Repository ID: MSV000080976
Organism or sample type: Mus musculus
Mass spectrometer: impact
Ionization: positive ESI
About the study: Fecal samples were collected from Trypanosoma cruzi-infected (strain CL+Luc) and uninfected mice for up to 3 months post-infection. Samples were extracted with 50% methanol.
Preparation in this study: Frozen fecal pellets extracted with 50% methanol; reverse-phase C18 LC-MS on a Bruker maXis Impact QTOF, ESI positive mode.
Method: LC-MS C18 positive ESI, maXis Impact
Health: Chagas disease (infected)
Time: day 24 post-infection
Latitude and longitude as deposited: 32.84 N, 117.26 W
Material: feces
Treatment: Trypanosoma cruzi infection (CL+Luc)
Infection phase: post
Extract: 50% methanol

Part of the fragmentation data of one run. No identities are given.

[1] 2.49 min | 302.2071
82.072, 13%;
84.087, 31%;
85.035, 24%;
86.102, 35%;
97.072, 8%;
100.082, 100%;
102.098, 51%;
123.122, 20%;
125.066, 45%;
129.107, 11%;
143.074, 10%;
144.107, 9%;
146.085, 28%;
156.072, 8%;
213.127, 15%;
215.141, 10%;
227.091, 8%;
302.209, 10%

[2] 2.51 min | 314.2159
70.071, 6%;
84.048, 5%;
84.065, 5%;
84.087, 21%;
95.067, 9%;
96.084, 6%;
110.077, 100%;
111.077, 13%;
129.106, 12%;
153.071, 6%;
156.081, 47%;
158.091, 6%;
163.130, 10%;
171.080, 10%;
253.108, 7%;
268.205, 52%;
269.199, 7%;
312.191, 8%

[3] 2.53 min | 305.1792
82.072, 5%;
84.087, 8%;
85.035, 10%;
86.102, 10%;
100.081, 100%;
101.083, 6%;
110.074, 5%;
115.082, 5%;
125.065, 15%;
132.107, 9%;
137.113, 27%;
143.075, 6%;
146.087, 34%;
221.168, 12%;
227.098, 7%;
259.169, 10%;
264.211, 21%;
266.193, 10%

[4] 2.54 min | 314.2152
70.073, 6%;
72.088, 5%;
84.087, 14%;
95.066, 6%;
110.077, 100%;
111.079, 5%;
116.075, 8%;
141.131, 5%;
149.056, 6%;
156.082, 35%;
167.080, 6%;
169.140, 10%;
171.081, 6%;
240.189, 6%;
253.161, 5%;
268.205, 37%;
269.192, 7%;
312.198, 5%

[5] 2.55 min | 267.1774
72.087, 6%;
84.087, 3%;
86.104, 2%;
110.078, 4%;
112.092, 3%;
122.041, 2%;
129.110, 2%;
137.065, 100%;
138.067, 6%;
140.074, 4%;
144.090, 4%;
151.080, 4%;
179.076, 12%;
221.166, 3%;
224.133, 4%;
248.109, 3%;
250.148, 14%;
267.176, 4%

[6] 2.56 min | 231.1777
70.072, 24%;
72.088, 100%;
73.088, 6%;
84.087, 14%;
86.103, 65%;
110.077, 6%;
116.076, 46%;
117.080, 4%;
130.068, 5%;
130.092, 20%;
132.108, 9%;
138.099, 5%;
146.067, 5%;
147.118, 5%;
185.078, 12%;
187.150, 6%

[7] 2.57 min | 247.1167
70.072, 7%;
84.087, 13%;
110.073, 6%;
118.071, 8%;
129.076, 21%;
130.070, 29%;
132.086, 7%;
144.085, 25%;
146.065, 15%;
151.051, 14%;
152.057, 9%;
156.086, 100%;
157.091, 8%;
174.094, 7%;
182.068, 51%;
183.073, 10%;
184.078, 9%;
228.071, 16%

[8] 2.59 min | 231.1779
70.072, 27%;
72.087, 100%;
84.087, 15%;
85.047, 4%;
86.103, 58%;
103.060, 5%;
113.114, 7%;
116.076, 66%;
118.070, 4%;
130.093, 9%;
132.109, 10%;
141.105, 6%;
146.064, 4%;
147.121, 5%;
148.092, 4%;
188.068, 5%;
194.157, 4%;
212.169, 5%

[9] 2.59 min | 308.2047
84.087, 4%;
86.102, 3%;
100.080, 4%;
107.055, 3%;
137.112, 62%;
138.116, 6%;
150.120, 3%;
205.174, 4%;
220.184, 8%;
221.169, 24%;
222.200, 4%;
246.202, 3%;
262.195, 8%;
264.211, 40%;
265.213, 7%;
266.191, 23%;
267.194, 4%;
308.201, 100%

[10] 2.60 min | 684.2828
126.060, 18%;
129.060, 19%;
138.060, 40%;
144.071, 8%;
165.081, 18%;
173.134, 20%;
186.080, 32%;
187.148, 35%;
201.127, 14%;
215.143, 20%;
262.166, 18%;
263.058, 9%;
274.131, 13%;
284.056, 8%;
290.172, 12%;
292.144, 13%;
306.158, 100%;
307.163, 16%

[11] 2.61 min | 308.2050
84.086, 4%;
137.112, 73%;
138.115, 7%;
150.120, 2%;
163.126, 2%;
205.175, 5%;
220.186, 9%;
221.169, 27%;
222.173, 4%;
222.201, 5%;
246.202, 2%;
262.195, 11%;
264.211, 51%;
265.214, 8%;
266.191, 27%;
267.193, 3%;
290.191, 4%;
308.201, 100%

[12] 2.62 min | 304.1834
84.086, 12%;
85.035, 58%;
86.103, 12%;
97.071, 19%;
100.081, 36%;
110.077, 12%;
115.081, 29%;
125.065, 100%;
137.112, 53%;
143.075, 36%;
144.108, 27%;
146.086, 11%;
221.169, 13%;
227.095, 21%;
245.108, 12%;
264.211, 23%;
266.193, 16%;
304.180, 46%

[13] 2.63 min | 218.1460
84.087, 7%;
91.062, 4%;
107.053, 6%;
109.106, 6%;
110.103, 4%;
118.069, 4%;
130.069, 6%;
136.117, 5%;
138.104, 3%;
143.079, 10%;
144.086, 100%;
145.090, 11%;
148.083, 4%;
154.128, 46%;
155.065, 7%;
155.133, 4%;
171.098, 4%;
172.139, 18%

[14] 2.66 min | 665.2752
126.062, 15%;
129.060, 14%;
132.106, 7%;
138.060, 45%;
144.070, 11%;
147.082, 8%;
165.081, 20%;
168.070, 14%;
186.081, 26%;
187.087, 7%;
219.136, 8%;
233.156, 19%;
262.168, 20%;
284.056, 9%;
292.141, 16%;
306.160, 100%;
307.162, 16%;
502.734, 7%

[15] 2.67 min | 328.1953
70.071, 13%;
84.053, 5%;
84.086, 8%;
86.102, 10%;
95.067, 11%;
110.077, 72%;
116.076, 15%;
130.092, 8%;
134.065, 5%;
156.082, 11%;
213.128, 14%;
217.123, 7%;
267.173, 7%;
282.184, 100%;
283.182, 9%;
284.199, 5%;
326.178, 5%;
328.191, 41%

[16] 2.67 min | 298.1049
84.086, 13%;
110.075, 7%;
120.085, 13%;
123.085, 9%;
129.106, 5%;
130.092, 6%;
132.086, 7%;
136.067, 100%;
137.067, 18%;
142.092, 5%;
148.050, 5%;
162.059, 9%;
164.097, 10%;
165.060, 7%;
179.021, 10%;
190.057, 8%;
225.026, 17%;
237.113, 7%

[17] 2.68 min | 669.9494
126.059, 20%;
129.060, 14%;
138.061, 41%;
144.071, 9%;
165.081, 20%;
168.070, 11%;
186.081, 15%;
187.149, 13%;
230.143, 5%;
233.154, 33%;
236.155, 7%;
262.169, 16%;
274.130, 7%;
284.059, 8%;
306.158, 100%;
307.160, 14%;
502.723, 8%;
523.249, 7%

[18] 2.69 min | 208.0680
116.055, 11%;
134.065, 16%;
144.050, 22%;
145.053, 2%;
148.044, 3%;
162.060, 100%;
163.063, 7%

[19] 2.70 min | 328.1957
70.072, 13%;
84.087, 18%;
86.102, 15%;
93.051, 10%;
110.077, 72%;
116.073, 14%;
130.094, 9%;
153.072, 9%;
156.082, 20%;
162.060, 50%;
163.061, 10%;
183.155, 10%;
208.066, 15%;
213.127, 23%;
221.171, 11%;
282.031, 10%;
282.185, 100%;
283.186, 21%

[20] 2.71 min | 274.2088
84.086, 9%;
94.072, 12%;
95.091, 9%;
110.078, 10%;
144.086, 11%;
156.085, 26%;
162.060, 57%;
164.075, 16%;
169.079, 35%;
184.079, 21%;
196.175, 28%;
215.084, 30%;
220.174, 52%;
238.184, 96%;
239.191, 14%;
256.195, 95%;
257.196, 11%;
274.207, 100%

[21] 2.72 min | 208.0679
116.055, 14%;
134.065, 18%;
144.050, 26%;
145.053, 2%;
148.044, 4%;
162.060, 100%;
163.063, 7%

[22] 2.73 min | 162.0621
77.045, 2%;
79.060, 3%;
89.045, 42%;
90.047, 3%;
91.059, 6%;
95.055, 2%;
105.051, 4%;
106.072, 7%;
107.055, 12%;
116.055, 100%;
117.039, 3%;
117.059, 9%;
133.057, 8%;
134.065, 34%;
144.050, 68%;
145.054, 8%;
154.045, 2%;
162.060, 59%

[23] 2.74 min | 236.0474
107.055, 5%;
116.055, 12%;
120.085, 8%;
133.058, 5%;
134.067, 12%;
144.050, 17%;
146.063, 8%;
162.060, 100%;
163.063, 12%;
164.076, 15%;
184.013, 6%;
192.040, 6%;
200.009, 7%;
202.021, 8%;
210.051, 9%;
218.015, 6%;
220.032, 12%;
233.988, 9%

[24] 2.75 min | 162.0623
79.061, 3%;
89.045, 39%;
90.046, 2%;
91.060, 3%;
105.050, 4%;
106.071, 6%;
107.054, 11%;
116.055, 100%;
117.060, 8%;
133.057, 8%;
134.065, 33%;
144.050, 61%;
145.054, 8%;
162.060, 51%

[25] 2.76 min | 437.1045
162.060, 38%;
163.063, 5%;
208.065, 23%;
209.068, 4%;
230.047, 100%;
231.050, 11%;
246.011, 3%;
256.054, 3%;
264.022, 9%;
282.032, 24%;
283.036, 4%;
300.043, 5%

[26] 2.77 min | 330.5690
84.087, 10%;
130.091, 8%;
162.060, 100%;
163.063, 8%;
202.022, 6%;
208.065, 16%;
210.049, 5%;
220.034, 10%;
236.027, 6%;
238.042, 12%;
246.012, 7%;
254.038, 9%;
256.053, 11%;
264.023, 16%;
268.195, 13%;
282.033, 36%;
283.036, 5%;
300.044, 11%

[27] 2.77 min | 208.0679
116.055, 14%;
134.065, 18%;
144.050, 28%;
145.053, 2%;
148.044, 5%;
162.060, 100%;
163.063, 7%

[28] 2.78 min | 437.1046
162.060, 37%;
163.063, 5%;
208.065, 19%;
209.068, 3%;
230.047, 100%;
231.050, 13%;
246.012, 3%;
256.052, 3%;
264.022, 9%;
282.032, 22%;
283.036, 3%;
300.043, 6%

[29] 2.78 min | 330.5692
84.087, 9%;
130.091, 8%;
144.050, 5%;
162.060, 100%;
163.063, 9%;
202.022, 8%;
208.065, 18%;
220.032, 8%;
236.027, 6%;
238.043, 13%;
246.012, 6%;
254.038, 9%;
256.053, 12%;
264.022, 16%;
268.195, 12%;
282.032, 39%;
283.034, 4%;
300.042, 11%

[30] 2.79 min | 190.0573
89.045, 10%;
91.061, 3%;
92.056, 11%;
106.069, 5%;
107.054, 5%;
115.062, 4%;
116.055, 61%;
117.059, 4%;
133.058, 5%;
134.065, 40%;
142.072, 4%;
144.049, 55%;
145.055, 5%;
148.045, 13%;
162.060, 100%;
163.060, 3%;
170.064, 6%

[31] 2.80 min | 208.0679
116.055, 15%;
134.065, 19%;
144.050, 28%;
145.053, 2%;
148.045, 6%;
162.060, 100%;
163.063, 7%

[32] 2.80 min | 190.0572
89.046, 8%;
92.056, 7%;
106.071, 6%;
107.055, 4%;
115.060, 6%;
116.055, 52%;
117.060, 5%;
120.049, 2%;
134.066, 39%;
135.067, 3%;
142.069, 5%;
144.050, 70%;
145.053, 4%;
148.044, 21%;
161.054, 2%;
162.060, 100%;
163.063, 3%;
170.065, 3%

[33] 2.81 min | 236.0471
84.088, 3%;
116.055, 7%;
120.085, 6%;
134.065, 11%;
144.049, 14%;
146.064, 8%;
162.060, 100%;
163.064, 8%;
164.074, 11%;
187.985, 3%;
192.039, 6%;
202.023, 5%;
208.008, 3%;
210.049, 11%;
220.031, 7%;
226.041, 3%;
228.058, 7%;
233.990, 6%

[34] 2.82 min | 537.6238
162.060, 96%;
163.063, 10%;
190.055, 16%;
208.065, 100%;
209.069, 15%;
236.042, 5%;
246.011, 6%;
264.023, 20%;
282.032, 59%;
283.034, 4%;
300.041, 8%;
328.038, 7%;
328.191, 5%;
329.161, 4%;
453.063, 61%;
454.066, 16%;
471.073, 29%;
472.074, 6%

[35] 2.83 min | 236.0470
110.077, 8%;
116.056, 9%;
118.067, 4%;
134.065, 9%;
144.049, 14%;
145.053, 4%;
146.065, 6%;
160.087, 4%;
162.060, 100%;
163.064, 8%;
192.037, 6%;
202.022, 5%;
208.062, 4%;
210.047, 11%;
218.017, 4%;
220.033, 10%;
226.040, 4%;
228.060, 10%

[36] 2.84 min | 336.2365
72.086, 17%;
84.086, 15%;
100.081, 70%;
107.055, 31%;
110.076, 10%;
129.107, 11%;
136.082, 11%;
147.063, 9%;
149.063, 11%;
162.059, 42%;
171.154, 18%;
188.179, 11%;
206.122, 100%;
207.123, 9%;
208.067, 11%;
220.138, 20%;
319.201, 15%;
336.232, 45%

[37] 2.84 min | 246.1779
84.087, 8%;
85.034, 13%;
86.103, 30%;
116.055, 6%;
144.051, 7%;
155.122, 10%;
162.060, 100%;
163.064, 8%;
164.075, 10%;
192.038, 12%;
202.022, 6%;
208.032, 7%;
210.048, 15%;
218.017, 8%;
220.033, 15%;
228.059, 11%;
236.029, 12%;
238.043, 23%

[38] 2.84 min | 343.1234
84.086, 8%;
86.103, 11%;
110.075, 26%;
116.076, 11%;
121.080, 9%;
129.109, 12%;
130.092, 10%;
147.062, 30%;
148.063, 11%;
159.047, 13%;
162.060, 18%;
165.070, 12%;
178.077, 100%;
179.079, 10%;
185.102, 9%;
187.043, 18%;
209.134, 9%;
296.109, 9%

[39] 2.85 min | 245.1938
69.077, 12%;
84.087, 17%;
85.035, 21%;
86.103, 100%;
87.105, 8%;
112.117, 7%;
130.095, 6%;
155.123, 13%;
162.060, 51%;
164.075, 6%;
192.037, 6%;
194.076, 7%;
202.023, 6%;
209.100, 9%;
210.051, 9%;
218.020, 7%;
220.034, 14%;
238.041, 12%

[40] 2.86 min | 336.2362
72.087, 19%;
99.098, 13%;
100.082, 100%;
107.055, 32%;
117.108, 8%;
121.077, 8%;
136.080, 11%;
147.060, 23%;
149.065, 10%;
162.059, 19%;
170.170, 9%;
171.155, 28%;
188.179, 14%;
206.122, 42%;
220.137, 32%;
277.194, 8%;
319.203, 30%;
336.232, 48%

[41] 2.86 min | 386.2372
83.067, 2%;
84.086, 3%;
95.067, 4%;
110.077, 50%;
111.080, 4%;
112.093, 4%;
136.082, 3%;
139.055, 2%;
152.076, 3%;
156.082, 28%;
157.085, 3%;
162.062, 3%;
208.065, 4%;
340.227, 48%;
341.226, 11%;
342.241, 5%;
384.218, 4%;
386.232, 100%

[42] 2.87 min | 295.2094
84.088, 6%;
100.082, 3%;
102.097, 9%;
107.055, 63%;
108.058, 6%;
110.075, 5%;
120.086, 4%;
121.071, 5%;
130.127, 4%;
149.065, 9%;
150.082, 10%;
161.109, 3%;
162.062, 6%;
206.122, 100%;
207.126, 10%;
237.128, 7%;
278.179, 63%;
279.181, 10%

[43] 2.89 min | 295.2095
84.087, 9%;
100.081, 6%;
102.097, 8%;
107.055, 68%;
108.057, 4%;
121.070, 6%;
130.128, 6%;
149.066, 12%;
150.083, 17%;
161.113, 6%;
162.059, 5%;
173.028, 3%;
191.039, 6%;
206.122, 100%;
207.125, 10%;
221.133, 7%;
278.179, 63%;
279.183, 8%

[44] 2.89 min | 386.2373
84.086, 16%;
95.066, 9%;
110.077, 74%;
111.078, 6%;
128.076, 5%;
130.093, 6%;
134.063, 5%;
136.081, 6%;
156.082, 35%;
162.059, 9%;
164.077, 7%;
208.065, 5%;
338.210, 9%;
340.224, 45%;
341.229, 12%;
342.241, 8%;
384.211, 5%;
386.232, 100%

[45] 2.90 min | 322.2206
84.087, 4%;
151.128, 48%;
152.132, 5%;
206.122, 4%;
219.189, 4%;
232.084, 4%;
234.201, 9%;
235.184, 25%;
236.187, 3%;
236.217, 6%;
276.210, 15%;
278.136, 14%;
278.226, 46%;
279.229, 7%;
280.171, 7%;
280.206, 20%;
303.133, 3%;
322.216, 100%

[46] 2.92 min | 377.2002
74.067, 11%;
84.088, 11%;
86.102, 12%;
99.050, 10%;
117.061, 43%;
120.086, 22%;
130.055, 36%;
136.082, 19%;
154.090, 15%;
170.086, 17%;
182.087, 13%;
188.095, 19%;
190.110, 12%;
200.097, 17%;
202.111, 12%;
218.107, 100%;
228.093, 12%;
234.126, 27%

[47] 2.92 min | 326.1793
84.087, 4%;
86.101, 5%;
110.077, 16%;
116.075, 5%;
120.086, 3%;
129.107, 4%;
156.080, 4%;
178.092, 5%;
185.171, 3%;
209.099, 3%;
253.157, 6%;
262.159, 13%;
265.158, 6%;
280.112, 4%;
280.169, 100%;
281.170, 16%;
282.175, 4%;
326.175, 22%

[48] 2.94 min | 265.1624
70.073, 8%;
72.087, 35%;
84.088, 8%;
103.060, 10%;
116.076, 16%;
120.086, 100%;
121.089, 12%;
133.081, 8%;
145.032, 11%;
148.046, 7%;
157.047, 7%;
166.092, 8%;
177.069, 37%;
203.051, 21%;
219.081, 20%;
221.060, 59%;
222.064, 8%;
247.076, 32%

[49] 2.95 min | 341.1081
84.087, 16%;
106.046, 13%;
108.060, 14%;
110.076, 14%;
120.050, 50%;
147.060, 9%;
156.083, 11%;
162.060, 8%;
166.081, 10%;
173.096, 9%;
176.062, 94%;
177.064, 16%;
178.076, 10%;
267.101, 23%;
294.186, 11%;
295.099, 100%;
296.098, 14%;
313.109, 53%

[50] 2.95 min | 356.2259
70.073, 7%;
86.103, 8%;
95.065, 8%;
110.077, 100%;
111.077, 7%;
116.077, 7%;
128.076, 5%;
129.105, 7%;
130.089, 7%;
136.081, 5%;
155.124, 6%;
156.083, 43%;
196.151, 5%;
213.098, 6%;
310.217, 51%;
311.214, 9%;
354.203, 8%;
356.222, 81%

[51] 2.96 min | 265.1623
70.073, 14%;
72.086, 19%;
84.088, 7%;
103.060, 9%;
110.075, 5%;
116.076, 12%;
120.086, 100%;
121.090, 6%;
145.035, 8%;
146.065, 7%;
159.095, 5%;
166.090, 5%;
177.068, 8%;
203.046, 9%;
203.124, 6%;
221.062, 14%;
221.134, 5%;
247.074, 7%

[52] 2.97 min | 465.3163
86.101, 7%;
100.082, 46%;
110.076, 5%;
128.076, 5%;
129.107, 5%;
130.092, 34%;
136.081, 6%;
171.155, 35%;
191.096, 11%;
201.164, 21%;
208.075, 5%;
209.108, 11%;
237.102, 17%;
299.247, 6%;
317.260, 9%;
349.215, 11%;
463.248, 6%;
465.311, 100%

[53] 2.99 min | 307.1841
70.072, 100%;
84.087, 31%;
100.027, 25%;
110.077, 29%;
112.092, 93%;
130.071, 21%;
136.117, 15%;
137.065, 51%;
146.032, 53%;
146.065, 30%;
162.062, 14%;
170.102, 42%;
175.044, 14%;
203.038, 41%;
221.050, 57%;
221.170, 14%;
264.210, 14%;
307.182, 24%

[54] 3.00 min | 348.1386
86.102, 6%;
105.063, 10%;
110.074, 5%;
129.107, 9%;
132.049, 42%;
155.083, 5%;
170.088, 8%;
176.076, 7%;
188.096, 6%;
211.091, 8%;
216.117, 10%;
244.112, 42%;
248.145, 22%;
313.098, 9%;
329.118, 17%;
330.123, 100%;
331.125, 17%;
348.134, 100%

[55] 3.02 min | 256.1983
81.076, 2%;
93.075, 2%;
94.071, 3%;
96.087, 5%;
107.090, 2%;
108.086, 5%;
110.102, 3%;
122.102, 2%;
124.117, 3%;
192.180, 3%;
198.154, 2%;
218.159, 2%;
220.174, 48%;
221.177, 6%;
236.170, 2%;
238.185, 74%;
239.188, 8%;
256.195, 100%

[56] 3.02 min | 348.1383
105.062, 11%;
129.108, 5%;
132.050, 59%;
133.055, 5%;
146.065, 4%;
150.060, 3%;
155.086, 4%;
206.122, 3%;
211.089, 4%;
216.117, 7%;
244.113, 42%;
245.113, 4%;
248.143, 13%;
313.098, 7%;
329.117, 6%;
330.123, 100%;
331.126, 14%;
348.134, 97%

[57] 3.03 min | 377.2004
74.067, 10%;
99.050, 14%;
117.060, 40%;
130.055, 18%;
136.081, 6%;
154.091, 7%;
170.087, 7%;
182.085, 6%;
188.096, 11%;
190.112, 9%;
200.096, 29%;
202.112, 15%;
218.107, 100%;
219.111, 13%;
228.091, 12%;
313.178, 6%;
359.188, 5%;
377.197, 7%

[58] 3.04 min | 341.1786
86.103, 16%;
102.061, 5%;
108.050, 97%;
109.054, 8%;
110.075, 4%;
120.050, 4%;
122.066, 21%;
126.060, 66%;
127.065, 5%;
138.060, 37%;
148.045, 8%;
166.055, 100%;
167.059, 7%;
170.123, 14%;
251.144, 26%;
297.149, 84%;
298.151, 11%;
341.174, 62%

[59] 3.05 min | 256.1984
93.075, 3%;
94.071, 4%;
96.086, 4%;
107.091, 2%;
108.086, 4%;
110.101, 2%;
119.092, 2%;
122.102, 4%;
124.116, 4%;
192.179, 2%;
198.153, 2%;
218.161, 2%;
220.174, 46%;
221.179, 5%;
225.061, 2%;
238.184, 79%;
239.187, 9%;
256.195, 100%

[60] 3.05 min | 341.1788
84.087, 9%;
86.103, 33%;
108.050, 100%;
109.053, 8%;
110.076, 10%;
122.066, 30%;
123.070, 5%;
126.060, 65%;
129.107, 7%;
130.091, 7%;
138.061, 32%;
148.046, 11%;
166.055, 88%;
167.058, 8%;
170.122, 9%;
251.145, 28%;
297.149, 85%;
298.150, 11%
